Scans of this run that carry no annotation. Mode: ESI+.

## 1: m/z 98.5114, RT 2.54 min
strong (>30%): 88.0224 96.0145

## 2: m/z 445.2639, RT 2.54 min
strong (>30%): 265.1442 445.2704
medium (5-30%): 121.1030 123.0843 138.1339 139.0372 145.0798 159.0906 166.0837 175.0662 187.0997 189.1146 201.0863 214.9906 217.1237 221.0371 226.1587 227.0685 245.9551 272.9159 286.9001 295.0075 360.1654 368.2422 385.9677 389.2435 427.3489 440.1875

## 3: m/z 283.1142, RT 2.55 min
strong (>30%): 216.9246 253.0135 283.1165
medium (5-30%): 100.9620 110.0715 111.1210 169.1231 189.1201 211.1517 222.0875 241.0200 247.1507 248.1298 259.0731 265.1392 266.1310 281.1405

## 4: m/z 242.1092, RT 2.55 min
strong (>30%): 119.8897 133.0714 150.9531 151.0679 161.0978 161.1331 167.1075 197.0754 197.1451 207.1098 225.1076 225.1544 242.1054
medium (5-30%): 95.9931 135.0786 139.0372 140.0493 152.8618 154.9952 175.0372 197.0475 223.0929

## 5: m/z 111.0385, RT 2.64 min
strong (>30%): 87.0035 88.0281 93.0689
medium (5-30%): 88.0878

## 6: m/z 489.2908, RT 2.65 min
strong (>30%): 87.0460 89.0588 99.0418 101.0540 120.0814 133.0836 145.0837 156.0837 177.1134 180.0462 189.1311 191.0332 219.0291 219.0674 228.1543 233.1326 250.9279 255.1145 255.1399 258.1526 261.1380 298.0372 300.0276 311.1334 332.1800 445.2825 459.2501 489.2892

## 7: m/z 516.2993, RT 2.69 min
strong (>30%): 112.0471 133.0879 226.1080 247.1102 253.1497 273.0179 282.1422 283.1496 342.0307 352.1038 438.2422 446.2184 469.8931 499.2712 500.2860 516.2949
medium (5-30%): 114.1039 140.0588 153.0881 177.1160 231.0490 251.0822 253.0611 270.1089 284.1593 441.1392 455.2415 514.2300

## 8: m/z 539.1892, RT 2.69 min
strong (>30%): 197.0448 210.0757 226.0901 242.0892 254.0646 267.1602 271.1194 274.1029 279.1616 281.2347 324.1387 341.1306 342.1226 352.1709 357.1500 379.1753 395.1609 410.1509 438.7334 443.7066 452.8482 483.2155 515.1861 518.1594 519.1327 521.2047 537.2343 539.1945

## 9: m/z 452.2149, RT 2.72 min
strong (>30%): 156.0779 390.1346 406.2140 427.2054 433.2212 450.1848 452.2191
medium (5-30%): 120.0792 156.1011 158.0819 166.0864 181.0451 191.1074 204.1311 271.1161 273.1592 278.0965 347.1897 351.9098 391.1954 392.0767 395.7143 401.1067 414.2312 425.1904 435.1598 436.9323 437.1970

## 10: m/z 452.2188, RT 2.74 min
strong (>30%): 86.0971 137.0916 158.0869 181.0505 205.2602 219.1586 225.0809 241.1374 276.1638 314.1773 329.1398 343.1603 370.1102 406.2179 452.2226
medium (5-30%): 109.0603 148.0728 186.0761 227.1046 267.1440 272.9851 278.1130 281.1247 293.1634 295.1340 307.1209 311.0912 366.0446

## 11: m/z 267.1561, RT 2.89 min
strong (>30%): 231.1034 267.1535
medium (5-30%): 89.0231 107.0291 112.0850 121.0637 123.0844 133.0807 149.1318 153.0881 187.0672 213.1555 225.0780 239.0367 249.1324 249.1588

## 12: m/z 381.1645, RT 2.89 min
strong (>30%): 364.1608 381.1636
medium (5-30%): 120.0771 122.0961 123.1131 136.0717 137.0962 151.1218 176.0725 223.2446 244.0728 246.9790 267.0920 267.1960 270.1449 272.1416 312.1581 319.1972 321.7025 325.1560 328.1452 345.1498 346.1551 363.1609 363.1977 364.1894 378.9818 379.2057

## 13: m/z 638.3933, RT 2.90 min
strong (>30%): 89.0607 101.0600 125.0618 133.0829 176.0382 177.1095 178.1122 181.0478 189.0956 205.0979 300.0861 310.0088 360.1543 371.0018 372.1936 385.0937 395.1727 401.1346 448.0974 461.1392 494.1400 546.7529 569.2021 580.1963 597.2076 621.3681 622.1909 622.3594

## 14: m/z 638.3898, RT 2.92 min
strong (>30%): 358.1010 621.3734 638.3896
medium (5-30%): 145.0836 153.0536 175.1136 189.1201 211.1691 221.1465 223.1049 225.1047 227.1135 228.1602 241.0880 249.0984 283.1381 307.2114 315.1187 355.2103 367.1521 409.2253 429.1633 439.0956 533.3373 549.0746 595.0815 621.4620 622.3518

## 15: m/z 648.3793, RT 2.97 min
strong (>30%): 648.3714
medium (5-30%): 89.0588 117.0919 126.0642 133.0785 169.0095 175.0900 175.1163 179.0392 182.0844 187.1461 223.0812 261.1244 325.1003 329.1795 399.2812 440.1168 442.0749 466.5035 524.9327 538.7593 562.6758 615.3027 630.0201 631.3518 632.3580 645.2802 646.6241

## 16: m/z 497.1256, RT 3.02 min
strong (>30%): 181.0490 344.1023
medium (5-30%): 86.0953 129.0954 139.0936 153.1200 155.0690 181.0932 182.0530 190.0919 212.0714 260.9292 273.0508 279.1438 284.1995 297.1450 297.1763 298.1553 304.0940 313.0789 340.1766 343.0979 345.1554 406.1668 409.0927 420.2204 445.1649 481.1594

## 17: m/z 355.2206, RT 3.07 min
strong (>30%): 89.0601 95.0489 109.0707 113.0616 125.0596 133.0849 155.0686 157.1310 165.0990 167.0845 185.0580 197.1076 208.1010 211.1056 219.1115 222.1160 241.1375 263.1441 274.1458 294.0593 316.0441 318.1610 338.1935 338.6910 339.1838 346.7068 347.2046 349.1845

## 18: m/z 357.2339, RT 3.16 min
strong (>30%): 89.0586 90.0596 116.0766 122.0697 133.0818 164.1043 167.0639 183.1025 188.1018 192.1531 193.1270 199.1264 217.1385 221.1371 239.1474 243.0427 280.0591 288.1779 295.6875 296.1833 310.0857 314.2090 318.1893 326.7027 341.2054 348.7258 349.2146 351.1998

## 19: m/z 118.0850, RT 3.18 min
strong (>30%): 118.0870
weak (<5%): 101.8630

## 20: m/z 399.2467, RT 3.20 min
strong (>30%): 211.0915 241.1283 382.2171 390.7187
medium (5-30%): 85.0416 89.0576 110.0716 111.0415 133.0858 135.0801 135.0972 159.0808 195.1158 196.0583 207.9347 211.1201 233.0568 233.1115 249.0982 263.0949 264.0760 277.0930 318.1717 371.1934 383.1494 383.1776 393.2034 397.2250

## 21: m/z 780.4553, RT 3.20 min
strong (>30%): 87.0458 133.0784 167.0743 178.1122 181.0532 183.0622 189.0902 192.1118 197.1314 199.0928 243.1203 261.1477 277.0996 321.1074 339.1582 365.1553 367.1676 385.1172 407.1973 407.2615 421.0972 453.2728 695.1823 739.3881 763.3580 763.4354 764.2865 780.4508

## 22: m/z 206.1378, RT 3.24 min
strong (>30%): 89.9653 171.0983 189.1130 206.1409
medium (5-30%): 119.0922 120.0421 125.0973 126.0998 161.0600 164.1169 171.1274 188.1317 190.1055
weak (<5%): 177.0180

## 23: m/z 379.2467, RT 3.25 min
strong (>30%): 102.0657 120.0770 122.0631 133.0851 150.0605 155.1016 166.0861 176.1014 177.1139 179.0604 189.1119 199.0982 199.1259 207.0583 211.0939 230.1553 233.0839 243.1046 250.0876 250.1128 265.1599 270.9425 287.1864 362.2287 362.7242 373.2180
medium (5-30%): 109.1038 173.1174

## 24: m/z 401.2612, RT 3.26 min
strong (>30%): 89.0579 133.0847 146.0958 177.1115 199.1151 221.1369 384.2345 384.7331 392.7416 393.2487 393.7354 395.2278
medium (5-30%): 87.0478 124.0793 151.0973 155.0964 197.1066 242.0426 243.1500 266.1733 290.9380 303.1309 331.2022 349.2186 370.7145 384.7593 385.2261 396.6954

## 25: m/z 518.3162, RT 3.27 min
strong (>30%): 131.0679 133.0841 135.1017 173.0468 194.9019 195.1199 201.1230 243.1170 245.1484 265.1364 270.1382 287.1547 294.1750 321.9198 342.2217 355.1728 371.2352 387.1560 393.2070 437.2297 457.2540 500.2834 501.3004 501.8231 502.2908 507.5137 512.2720 514.0765

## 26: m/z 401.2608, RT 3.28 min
strong (>30%): 89.0574 133.0862 155.0985 177.1120 188.1022 221.1400 243.1490 283.1724 384.2368 384.7370 392.7451 393.2440 393.7369
medium (5-30%): 91.0756 102.0670 144.0777 199.1236 210.1163 232.1321 241.1282 254.1248 272.7585 287.1698 309.6834 321.1750 388.2992 393.1915 395.7285

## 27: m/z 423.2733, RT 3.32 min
strong (>30%): 102.0616 133.0862 155.0726 155.0942 166.0914 168.1086 175.0951 177.1109 188.1028 221.1394 265.1597 287.1830 317.7070 406.2428 406.7488 407.2522 412.7353 414.7593 415.7437 417.2374 423.2738
medium (5-30%): 140.0681 146.0910 178.1131 199.1257 207.0611 233.1537 243.1503

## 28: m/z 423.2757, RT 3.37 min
strong (>30%): 102.0655 166.0840 177.1108 184.0804 221.1438 392.2266 406.7543 407.2390 421.2076
medium (5-30%): 89.0577 99.0418 114.0891 132.9592 133.0884 186.1170 195.1353 208.1326 243.1421 261.1317 281.1649 333.1228 340.2062 387.0156 391.1367 392.7425 395.2204 406.2527 414.7665

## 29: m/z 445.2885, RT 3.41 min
strong (>30%): 85.0599 89.0568 107.0723 133.0858 141.0463 166.0890 178.1121 221.1385 223.1495 233.0768 234.0741 237.1074 265.1463 274.1589 287.1698 295.0521 346.3198 353.2200 397.0877 404.8698 406.2310 419.2837 428.2616 428.7521 429.2664 437.1941 437.7711 439.2582

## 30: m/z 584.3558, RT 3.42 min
strong (>30%): 89.0564 129.1022 133.0877 164.0865 177.1160 181.0512 201.1146 218.1297 261.1348 287.1491 299.0252 327.2060 361.0376 393.2022 431.1012 469.7768 472.2618 479.1383 513.2748 518.3404 527.5869 566.5209 568.3197 573.8405 575.8413 578.3381 578.8162 584.3500

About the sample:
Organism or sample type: Homo sapiens
Acquired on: maXis
Clinical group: healthy
Time: week 9
Treatment: personal products resumed
Method: C18 positive ESI, maXis Q-TOF
Material: skin swab, Arm
Study: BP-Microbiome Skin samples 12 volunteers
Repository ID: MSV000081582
